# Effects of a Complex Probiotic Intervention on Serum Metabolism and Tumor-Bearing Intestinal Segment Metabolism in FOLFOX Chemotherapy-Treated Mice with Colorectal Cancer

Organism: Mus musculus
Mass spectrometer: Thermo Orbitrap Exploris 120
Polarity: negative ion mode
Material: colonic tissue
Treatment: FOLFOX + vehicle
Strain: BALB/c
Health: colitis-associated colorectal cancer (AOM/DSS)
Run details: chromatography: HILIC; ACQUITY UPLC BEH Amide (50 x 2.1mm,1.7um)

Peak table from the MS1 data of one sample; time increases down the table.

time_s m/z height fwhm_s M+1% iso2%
93 437.169 9.6e5 6 22 -
93 704.294 5.4e5 4 23 -
93 128.572 3.7e5 5 - -
93 1074.630 3.6e5 3 - -
93 614.208 3.4e5 6 - -
93 506.310 2.8e5 7 - -
93 673.191 2.7e5 8 - -
93 646.175 2.4e5 8 - -
93 294.077 2.3e5 24 - -
93 311.167 2.2e5 29 - -
93 570.307 2.2e5 9 - -
93 120.020 2.1e5 28 - -
93 332.072 2.0e5 6 - -
93 706.306 2.0e5 5 - -
93 511.322 1.9e5 5 - -
93 257.042 1.9e5 13 - -
93 477.280 1.8e5 15 - -
93 214.093 1.7e5 5 - -
93 166.014 1.5e5 7 - -
93 841.584 1.4e5 7 - -
94 412.178 1.3e6 6 31 -
94 612.258 9.2e5 5 31 -
94 94.980 6.6e5 28 - -
94 677.255 6.3e5 4 - -
94 261.043 5.4e5 4 - -
94 515.245 4.4e5 5 - -
94 577.300 3.8e5 5 52 -
94 112.040 3.8e5 27 - -
94 693.230 3.4e5 4 - -
94 913.615 3.0e5 6 - -
94 700.211 2.1e5 6 - -
94 263.139 1.8e5 4 - -
94 290.051 6.3e5 28 - -
94 180.027 5.7e5 19 - -
94 429.193 4.9e5 5 - -
94 289.067 4.8e5 24 - -
94 141.980 4.6e5 5 - -
94 635.295 4.5e5 5 - -
94 99.021 3.8e5 21 - -
94 261.127 3.4e5 7 - -
94 224.961 2.6e5 5 - -
94 543.318 2.6e5 7 - -
94 219.038 2.4e5 11 - -
94 277.050 2.2e5 17 - -
94 118.014 1.7e5 26 - -
94 657.218 1.6e5 6 - -
94 319.096 1.6e5 3 - -
94 472.276 1.4e5 5 - -
94 155.865 1.3e5 13 - -
95 407.279 1.4e6 9 28 -
95 334.085 5.5e5 4 - -
95 131.034 3.6e5 19 - -
95 875.665 3.3e5 7 - -
95 547.293 3.1e5 7 - -
95 185.038 2.6e5 21 - -
95 324.021 2.4e5 6 - -
95 87.045 2.2e5 15 - -
95 224.048 2.0e5 14 - -
95 276.071 2.0e5 22 - -
95 202.066 2.0e5 7 - -
95 112.003 1.9e5 32 - -
95 184.097 1.9e5 8 - -
95 524.316 1.7e5 3 - -
95 434.302 1.3e5 7 - -
95 188.092 1.2e6 5 - -
95 182.075 9.4e5 5 - -
95 468.303 6.1e5 9 - -
95 219.058 5.2e5 5 - -
95 283.190 3.7e5 9 - -
95 272.041 3.4e5 30 - -
95 240.035 3.2e5 24 - -
95 357.097 3.2e5 3 - -
95 503.266 2.9e5 9 - -
95 458.346 2.5e5 9 - -
95 196.001 2.5e5 17 - -
95 139.092 2.4e5 4 - -
95 374.123 2.1e5 3 - -
95 221.055 2.0e5 3 - -
95 243.098 1.3e5 16 - -
96 871.688 8.5e5 7 48 -
96 223.075 8.0e5 4 - -
96 241.040 4.6e5 4 - -
96 592.224 4.0e5 6 - -
96 375.107 3.7e5 5 - -
96 268.059 3.4e5 5 - -
96 265.084 3.3e5 4 - -
96 844.608 2.8e5 13 - -
96 257.014 2.4e5 4 - -
96 256.012 2.3e5 25 - -
96 180.033 2.3e5 3 - -
96 202.053 1.9e5 5 - -
96 304.095 1.7e5 3 - -
96 243.037 1.7e5 3 - -
96 284.033 1.6e5 3 - -
96 744.553 1.3e5 13 - -
96 95.976 1.3e5 21 - -
97 405.187 1.2e6 5 22 -
97 869.672 8.7e5 7 63 -
97 845.628 8.0e5 9 69 -
97 847.640 7.8e5 9 52 -
